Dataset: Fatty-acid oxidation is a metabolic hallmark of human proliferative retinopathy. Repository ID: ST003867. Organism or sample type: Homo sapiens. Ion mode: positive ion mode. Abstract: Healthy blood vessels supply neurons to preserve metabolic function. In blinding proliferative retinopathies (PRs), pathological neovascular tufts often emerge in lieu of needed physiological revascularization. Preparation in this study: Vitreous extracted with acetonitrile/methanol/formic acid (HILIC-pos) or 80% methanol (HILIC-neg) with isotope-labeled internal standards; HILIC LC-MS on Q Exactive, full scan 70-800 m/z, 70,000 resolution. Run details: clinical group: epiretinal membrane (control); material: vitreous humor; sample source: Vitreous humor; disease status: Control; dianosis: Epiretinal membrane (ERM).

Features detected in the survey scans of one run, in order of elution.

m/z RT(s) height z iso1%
304.212 111 1.2e5 - -
288.217 111 1.1e5 - -
330.227 111 1.1e5 - -
231.138 111 1.0e5 - -
416.264 111 1.0e5 - -
383.243 111 1.0e5 - -
113.060 112 1.6e6 1 7
174.149 112 1.4e6 - -
205.143 112 7.7e5 - -
157.086 112 6.3e5 - -
265.104 112 4.5e5 - -
299.185 112 3.9e5 - -
304.175 112 3.8e5 - -
301.165 112 3.8e5 - -
255.159 112 3.4e5 - -
167.143 112 3.2e5 - -
161.132 112 3.1e5 - -
229.107 112 3.0e5 - -
336.202 112 2.5e5 - -
243.159 112 2.4e5 - -
346.186 112 2.4e5 - -
285.133 112 2.1e5 - -
246.134 112 2.0e5 - -
380.228 112 1.8e5 - -
258.170 112 1.8e5 - -
358.222 112 1.6e5 - -
300.181 112 1.6e5 - -
343.175 112 1.4e5 - -
256.154 112 1.4e5 - -
299.201 112 1.2e5 - -
334.222 112 1.1e5 - -
295.154 112 1.1e5 - -
490.265 112 1.1e5 - -
357.227 112 1.1e5 - -
371.206 112 1.1e5 - -
372.202 112 1.0e5 - -
351.217 112 1.0e5 - -
404.191 112 9.5e4 - -
406.243 112 8.9e4 - -
318.191 112 1.6e6 1 14
